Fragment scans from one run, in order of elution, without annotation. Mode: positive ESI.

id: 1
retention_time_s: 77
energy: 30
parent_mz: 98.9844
peak_list:
  80.975: 33
  98.985: 1000

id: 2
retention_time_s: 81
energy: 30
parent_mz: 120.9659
peak_list:
  56.050: 501
  70.010: 67
  74.061: 1000
  75.064: 81
  84.961: 87
  102.055: 285

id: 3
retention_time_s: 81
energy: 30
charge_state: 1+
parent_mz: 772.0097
peak_list:
  142.949: 63
  164.930: 86
  222.915: 99
  238.971: 42
  244.898: 274
  262.908: 52
  318.932: 111
  328.020: 121
  336.949: 37
  340.920: 43
  346.028: 46
  350.995: 181
  358.929: 827
  368.011: 56
  369.011: 52
  425.988: 89
  429.963: 47
  447.980: 288
  448.970: 94
  452.943: 82
  470.960: 1000
  471.958: 94
  540.024: 53
  562.003: 786
  563.014: 76
  631.033: 93
  674.038: 805
  675.034: 126

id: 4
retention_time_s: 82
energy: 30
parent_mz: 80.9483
peak_list:
  53.039: 48
  63.000: 27
  65.995: 36
  69.008: 14
  79.055: 42
  80.948: 1000

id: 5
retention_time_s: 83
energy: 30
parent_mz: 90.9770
peak_list:
  55.055: 214
  57.921: 77
  65.039: 77
  72.082: 1000
  72.938: 91
  73.066: 275

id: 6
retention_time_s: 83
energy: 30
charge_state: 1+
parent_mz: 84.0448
peak_list:
  55.055: 9
  56.050: 238
  57.035: 11
  84.045: 1000

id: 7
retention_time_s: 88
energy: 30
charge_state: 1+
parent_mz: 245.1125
peak_list:
  70.066: 1000
  112.051: 277
  113.055: 29
  148.060: 31
  245.113: 274

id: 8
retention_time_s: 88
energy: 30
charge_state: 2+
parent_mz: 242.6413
peak_list:
  58.066: 75
  67.055: 62
  74.025: 59
  84.081: 268
  85.065: 65
  88.040: 989
  116.034: 188
  134.046: 617
  153.613: 542
  154.114: 91
  176.123: 160
  185.128: 754
  185.631: 145
  197.644: 281
  198.145: 85
  233.637: 158
  234.128: 220
  234.628: 63
  240.170: 418
  242.642: 1000
  306.216: 407
  307.219: 64
  334.214: 279
  335.214: 69
  351.238: 479
  352.246: 81
  369.247: 480
  370.252: 119

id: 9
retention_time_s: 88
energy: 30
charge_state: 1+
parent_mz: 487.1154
peak_list:
  76.022: 87
  112.051: 60
  124.937: 41
  130.049: 26
  142.948: 37
  152.038: 1000
  162.022: 161
  174.040: 34
  179.049: 556
  180.052: 25
  189.033: 178
  204.903: 30
  222.915: 830
  233.060: 436
  234.061: 24
  238.970: 30
  245.059: 26
  290.081: 22
  291.064: 28
  308.090: 351
  309.092: 23
  318.934: 89
  336.944: 103
  340.063: 95

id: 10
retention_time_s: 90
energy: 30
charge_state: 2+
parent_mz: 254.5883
peak_list:
  76.022: 150
  80.948: 80
  84.045: 554
  85.029: 31
  102.055: 51
  110.060: 188
  128.071: 64
  130.050: 492
  156.065: 1000
  157.069: 59
  161.096: 81
  162.022: 203
  171.560: 47
  173.092: 120
  177.559: 29
  179.049: 347
  184.061: 34
  189.033: 50
  200.560: 49
  205.064: 29
  209.078: 31
  232.074: 110
  233.059: 192
  245.059: 43
  291.063: 47
  298.086: 46
  308.090: 163
  344.089: 57

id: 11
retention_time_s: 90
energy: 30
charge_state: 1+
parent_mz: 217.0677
peak_list:
  55.019: 24
  70.066: 28
  80.948: 1000
  90.977: 351
  98.097: 104
  111.044: 28
  120.967: 58
  130.033: 40
  140.072: 27
  142.996: 24
  143.988: 224
  145.986: 167
  152.070: 24
  154.087: 33
  155.071: 33
  157.098: 25
  158.081: 99
  170.914: 54
  171.149: 35
  173.081: 37
  175.120: 24
  184.969: 35
  188.925: 109
  198.185: 23
  200.091: 27
  217.070: 359

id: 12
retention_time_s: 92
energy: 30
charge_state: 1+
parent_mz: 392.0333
peak_list:
  124.938: 1000
  142.949: 68
  256.981: 57
  290.085: 199
  374.023: 257
  392.033: 194

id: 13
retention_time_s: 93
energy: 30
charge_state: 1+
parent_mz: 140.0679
peak_list:
  70.898: 769
  71.932: 255
  95.888: 250
  108.012: 824
  122.061: 1000
  123.065: 297
  140.070: 502

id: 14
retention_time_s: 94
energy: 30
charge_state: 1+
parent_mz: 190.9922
peak_list:
  57.071: 165
  59.050: 42
  62.983: 216
  76.040: 24
  79.022: 33
  86.990: 42
  88.040: 197
  93.037: 137
  95.016: 32
  100.022: 87
  105.001: 76
  117.074: 41
  126.091: 24
  127.095: 114
  128.951: 35
  130.050: 43
  131.054: 77
  135.084: 97
  144.987: 41
  146.027: 1000
  147.003: 41
  148.113: 26
  159.945: 31
  162.014: 32
  174.149: 41
  175.006: 42
  177.957: 72
  190.993: 692

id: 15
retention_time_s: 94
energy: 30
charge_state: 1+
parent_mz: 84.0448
peak_list:
  55.055: 18
  56.050: 203
  57.035: 11
  84.045: 1000

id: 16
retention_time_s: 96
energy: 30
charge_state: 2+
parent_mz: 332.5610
peak_list:
  97.029: 136
  123.056: 1000
  124.059: 52
  136.062: 750
  137.067: 27
  232.084: 44
  348.071: 112
  428.036: 64

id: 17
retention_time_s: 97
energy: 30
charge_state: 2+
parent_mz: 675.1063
peak_list:
  97.029: 118
  136.062: 1000
  137.067: 36
  200.933: 267
  216.987: 88
  232.084: 288
  233.087: 22
  250.094: 383
  251.097: 35
  296.953: 485
  297.955: 21
  314.962: 276
  348.069: 168
  392.979: 36
  410.989: 21
  428.041: 976
  429.043: 88
  444.093: 51
  450.019: 1000
  451.017: 85
  524.058: 159
  525.061: 26
  542.066: 48
  546.039: 53
  564.055: 98

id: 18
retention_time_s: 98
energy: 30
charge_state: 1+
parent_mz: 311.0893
peak_list:
  60.992: 54
  76.022: 415
  77.025: 55
  78.019: 1000
  79.021: 42
  84.045: 249
  85.048: 32
  116.016: 32
  118.013: 112
  130.050: 282
  131.054: 53
  132.054: 43
  144.028: 71
  146.007: 162
  162.022: 164
  163.025: 87
  164.017: 818
  165.020: 100
  172.023: 58
  179.048: 96
  180.052: 61
  181.045: 493
  182.048: 75
  217.042: 44
  235.053: 193
  236.058: 53
  247.053: 69
  293.061: 47

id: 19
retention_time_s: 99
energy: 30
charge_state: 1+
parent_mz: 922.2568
peak_list:
  76.022: 78
  130.049: 24
  162.022: 148
  179.049: 793
  180.052: 25
  233.059: 205
  245.058: 20
  290.081: 22
  291.066: 24
  308.089: 1000
  309.092: 68

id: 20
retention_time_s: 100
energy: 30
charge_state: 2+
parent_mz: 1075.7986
peak_list:
  162.022: 111
  179.049: 345
  233.059: 112
  308.089: 1000
  309.092: 85

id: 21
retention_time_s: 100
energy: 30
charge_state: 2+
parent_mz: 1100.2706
peak_list:
  162.022: 249
  179.049: 674
  180.052: 32
  215.049: 20
  232.084: 181
  233.060: 205
  234.062: 22
  245.059: 27
  291.061: 35
  308.089: 1000
  309.092: 109
  310.088: 42
  330.076: 29
  348.069: 35
  428.041: 578
  429.043: 65
  444.093: 41
  524.057: 732
  525.060: 125
  526.066: 28
  542.066: 497
  543.074: 73
  664.121: 234
  665.113: 56

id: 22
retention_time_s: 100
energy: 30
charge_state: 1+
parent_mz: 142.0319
peak_list:
  71.089: 257
  72.938: 213
  80.050: 534
  113.964: 381
  142.032: 1000

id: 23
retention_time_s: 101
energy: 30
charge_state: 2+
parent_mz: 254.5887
peak_list:
  69.890: 44
  76.022: 179
  84.045: 561
  85.029: 38
  98.061: 38
  102.056: 61
  110.061: 228
  128.071: 40
  130.051: 538
  156.067: 1000
  157.070: 63
  161.096: 96
  162.022: 195
  171.559: 99
  173.092: 208
  179.049: 388
  184.060: 50
  189.033: 60
  200.071: 53
  200.563: 75
  209.077: 52
  232.077: 114
  233.059: 221
  245.057: 40
  291.063: 53
  298.087: 39
  308.089: 190
  344.094: 51

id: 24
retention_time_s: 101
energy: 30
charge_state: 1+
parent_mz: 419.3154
peak_list:
  57.071: 430
  71.086: 1000
  85.102: 560
  149.023: 751
  150.027: 30
  167.033: 36
  175.118: 115
  179.049: 38
  273.122: 38
  401.179: 26

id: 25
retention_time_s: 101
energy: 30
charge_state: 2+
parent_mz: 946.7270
peak_list:
  130.050: 42
  136.061: 422
  144.011: 31
  162.022: 319
  179.050: 780
  181.045: 37
  215.046: 40
  232.084: 245
  233.059: 249
  245.058: 29
  291.067: 28
  308.089: 1000
  309.092: 139
  330.075: 421
  331.078: 115
  332.074: 142
  348.069: 60
  350.061: 41
  428.040: 891
  429.039: 108
  444.094: 70
  524.055: 656
  525.056: 114
  542.063: 376
  543.072: 53
  639.136: 45
  664.120: 157
  1236.402: 31

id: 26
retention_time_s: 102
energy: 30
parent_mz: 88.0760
peak_list:
  56.050: 11
  58.066: 7
  60.045: 7
  61.012: 6
  68.050: 6
  69.071: 11
  70.066: 249
  71.014: 8
  72.045: 9
  72.999: 31
  88.076: 1000

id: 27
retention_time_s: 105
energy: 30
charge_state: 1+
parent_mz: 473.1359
peak_list:
  74.107: 44
  76.022: 357
  130.050: 78
  162.022: 379
  166.053: 64
  179.049: 1000
  180.051: 46
  233.059: 343
  291.067: 48
  308.090: 286
  383.995: 53

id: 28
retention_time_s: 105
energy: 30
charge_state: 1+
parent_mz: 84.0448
peak_list:
  55.055: 10
  56.050: 192
  57.035: 9
  70.085: 10
  84.045: 1000

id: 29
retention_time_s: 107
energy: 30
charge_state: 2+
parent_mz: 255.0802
peak_list:
  76.023: 278
  82.066: 65
  84.045: 958
  85.029: 128
  98.061: 57
  102.055: 52
  110.060: 223
  128.071: 231
  130.050: 282
  149.049: 65
  156.065: 1000
  157.069: 56
  161.097: 126
  162.022: 347
  170.027: 57
  172.051: 89
  174.077: 606
  177.559: 101
  179.049: 504
  200.561: 250
  201.063: 59
  223.566: 77
  232.078: 73
  233.060: 262
  245.058: 69
  291.063: 135
  308.090: 151
  344.088: 58

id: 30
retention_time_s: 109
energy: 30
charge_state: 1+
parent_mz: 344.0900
peak_list:
  156.065: 6
  197.040: 11
  225.068: 13
  241.065: 5
  269.058: 91
  270.061: 8
  280.074: 10
  298.087: 13
  326.079: 209
  327.082: 16
  344.088: 1000

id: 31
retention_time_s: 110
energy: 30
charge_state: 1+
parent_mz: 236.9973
peak_list:
  62.983: 74
  103.013: 168
  131.009: 59
  132.988: 1000
  133.991: 22
  147.002: 109
  156.988: 54
  175.000: 32
  190.993: 28
  236.999: 205

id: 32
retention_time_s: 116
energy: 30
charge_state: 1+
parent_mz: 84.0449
peak_list:
  56.050: 324
  84.045: 1000

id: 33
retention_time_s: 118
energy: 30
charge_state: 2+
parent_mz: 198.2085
peak_list:
  54.014: 25
  58.066: 1000
  59.069: 47
  69.071: 41
  71.090: 63
  72.045: 28
  74.097: 275
  81.070: 40
  85.029: 34
  93.070: 34
  95.086: 38
  97.102: 33
  100.076: 85
  125.245: 26
  129.727: 26
  140.144: 952
  141.147: 86
  143.155: 53
  145.050: 42
  161.665: 31
  163.062: 32
  166.049: 53
  198.209: 255
  237.235: 30
  238.223: 27
  256.275: 631
  257.279: 127
  282.290: 163

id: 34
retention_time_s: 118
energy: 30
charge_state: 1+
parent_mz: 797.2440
peak_list:
  71.956: 21
  152.032: 1000
  153.036: 25
  281.074: 166

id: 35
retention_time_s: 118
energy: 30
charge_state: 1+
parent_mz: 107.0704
peak_list:
  60.045: 1000
  72.953: 376
  79.055: 547
  80.050: 868
  91.055: 383

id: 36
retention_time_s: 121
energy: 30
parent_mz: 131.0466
peak_list:
  70.928: 44
  84.045: 1000
  85.048: 109

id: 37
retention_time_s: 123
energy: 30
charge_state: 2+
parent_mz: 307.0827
peak_list:
  76.040: 250
  84.045: 940
  85.048: 38
  102.055: 43
  130.049: 1000
  131.045: 69
  140.017: 76
  142.050: 56
  145.061: 34
  162.022: 106
  177.033: 322
  179.049: 244
  199.071: 51
  209.006: 86
  211.020: 83
  231.045: 391
  232.047: 33
  233.060: 56
  235.019: 193
  243.044: 133
  245.060: 30
  257.075: 121
  265.031: 31
  267.055: 32
  291.063: 29
  309.093: 32
  355.073: 159
  409.083: 30

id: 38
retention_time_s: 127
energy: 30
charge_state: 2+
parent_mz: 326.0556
peak_list:
  76.040: 62
  84.045: 277
  97.028: 44
  98.984: 1000
  130.049: 235
  156.065: 61
  174.993: 217
  177.033: 49
  178.036: 53
  181.061: 122
  211.070: 78
  233.026: 78
  239.027: 113
  257.079: 292
  261.538: 117
  266.028: 41
  272.029: 74
  275.037: 49
  288.067: 41
  294.541: 134
  303.550: 86
  312.051: 104
  344.022: 246
  362.032: 107
  378.013: 172
  393.022: 43
  396.024: 62
  600.465: 42

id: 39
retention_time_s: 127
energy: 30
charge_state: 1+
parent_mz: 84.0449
peak_list:
  55.055: 9
  56.050: 237
  84.045: 1000

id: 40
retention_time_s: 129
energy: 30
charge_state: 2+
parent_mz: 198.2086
peak_list:
  57.071: 29
  58.066: 1000
  69.071: 72
  70.387: 82
  71.050: 39
  74.097: 294
  81.071: 49
  83.087: 38
  84.081: 29
  85.029: 42
  95.086: 53
  99.888: 27
  100.076: 103
  109.029: 27
  111.117: 61
  121.101: 50
  140.144: 942
  141.147: 102
  143.155: 53
  152.034: 99
  163.147: 39
  166.049: 28
  179.108: 27
  198.208: 221
  256.275: 827
  257.279: 107
  282.289: 146
  287.174: 29

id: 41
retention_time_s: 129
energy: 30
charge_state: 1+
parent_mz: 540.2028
peak_list:
  86.097: 1000
  87.101: 33
  219.135: 383
  220.135: 26

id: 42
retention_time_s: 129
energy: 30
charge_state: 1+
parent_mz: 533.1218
peak_list:
  152.032: 148
  170.042: 499
  197.005: 22
  215.016: 212
  344.058: 1000
  345.059: 65

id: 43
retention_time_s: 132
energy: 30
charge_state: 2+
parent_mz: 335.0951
peak_list:
  76.022: 1000
  76.876: 83
  84.045: 235
  92.139: 87
  112.022: 154
  116.017: 121
  123.869: 87
  130.051: 238
  142.032: 82
  149.025: 90
  160.571: 88
  162.022: 242
  169.062: 545
  174.524: 95
  179.049: 308
  184.061: 135
  185.770: 75
  215.048: 395
  218.966: 79
  231.045: 135
  233.060: 121
  239.919: 82
  241.065: 186
  255.108: 101
  344.088: 272
  416.109: 267
  541.169: 85

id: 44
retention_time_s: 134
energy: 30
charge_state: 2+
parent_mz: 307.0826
peak_list:
  76.040: 217
  84.045: 840
  85.048: 48
  88.040: 49
  102.055: 97
  130.049: 1000
  131.054: 116
  140.016: 56
  142.050: 50
  148.060: 192
  149.065: 158
  150.066: 37
  162.022: 267
  177.033: 240
  179.049: 387
  199.072: 54
  209.005: 79
  211.020: 75
  231.044: 335
  233.059: 127
  235.022: 162
  243.044: 114
  245.058: 37
  257.075: 93
  267.056: 33
  288.067: 35
  309.092: 28
  355.072: 146

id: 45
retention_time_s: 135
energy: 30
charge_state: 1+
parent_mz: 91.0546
peak_list:
  65.040: 122
  72.082: 173
  72.938: 34
  74.061: 9
  91.055: 1000

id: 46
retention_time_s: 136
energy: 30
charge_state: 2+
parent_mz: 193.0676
peak_list:
  56.050: 449
  61.012: 29
  88.022: 203
  89.941: 24
  97.029: 21
  115.021: 24
  133.019: 20
  134.027: 28
  136.062: 1000
  137.067: 46
  161.027: 29
  164.057: 28
  170.065: 826
  170.567: 155
  171.064: 29
  236.078: 42
  284.080: 184
  285.086: 25

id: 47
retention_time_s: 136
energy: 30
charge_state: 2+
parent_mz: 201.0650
peak_list:
  56.050: 314
  74.025: 287
  102.055: 85
  136.062: 1000
  137.067: 42
  164.058: 31
  165.054: 22
  192.552: 135
  300.074: 105
  310.095: 32

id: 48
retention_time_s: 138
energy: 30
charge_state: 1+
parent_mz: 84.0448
peak_list:
  55.055: 11
  56.050: 209
  57.035: 5
  84.045: 1000

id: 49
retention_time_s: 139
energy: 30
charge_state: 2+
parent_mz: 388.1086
peak_list:
  69.034: 84
  70.144: 49
  74.006: 177
  76.040: 161
  81.034: 55
  84.045: 288
  85.029: 49
  90.018: 65
  97.029: 76
  127.039: 144
  130.049: 583
  134.028: 258
  135.030: 87
  136.062: 1000
  137.067: 144
  138.077: 61
  177.033: 230
  208.060: 93
  231.044: 185
  235.022: 57
  238.073: 55
  243.044: 156
  245.059: 57
  257.077: 52
  308.572: 49
  355.071: 119
  386.102: 132
  434.119: 68

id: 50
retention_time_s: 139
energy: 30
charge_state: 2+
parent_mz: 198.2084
peak_list:
  58.066: 1000
  59.069: 48
  69.071: 84
  70.084: 140
  72.045: 56
  74.097: 366
  81.071: 62
  83.086: 73
  84.081: 43
  95.086: 94
  100.076: 150
  111.118: 50
  121.101: 58
  135.118: 37
  139.040: 73
  140.144: 1000
  141.147: 87
  143.153: 54
  152.070: 221
  153.065: 170
  161.664: 60
  163.148: 66
  181.050: 107
  181.158: 38
  198.209: 216
  256.276: 732
  257.279: 133
  282.289: 164

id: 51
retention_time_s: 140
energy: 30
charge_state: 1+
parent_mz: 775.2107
peak_list:
  97.028: 58
  130.049: 261
  136.040: 84
  164.071: 112
  176.072: 69
  177.033: 1000
  194.082: 88
  199.072: 47
  209.006: 68
  211.020: 109
  226.069: 147
  231.044: 642
  235.022: 135
  238.072: 288
  243.044: 239
  245.057: 143
  256.080: 154
  257.079: 64
  265.031: 46
  271.019: 97
  274.092: 113
  288.067: 93
  306.073: 65
  346.052: 44
  355.072: 246
  421.080: 226
  475.097: 78
  550.138: 45

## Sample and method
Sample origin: Homo sapiens
Instrument: Agilent 6545 QTOF
Extract: 80% methanol
Genotype: control (empty vector)
Material: breast cancer cells
Strain: MDA-MB-231
This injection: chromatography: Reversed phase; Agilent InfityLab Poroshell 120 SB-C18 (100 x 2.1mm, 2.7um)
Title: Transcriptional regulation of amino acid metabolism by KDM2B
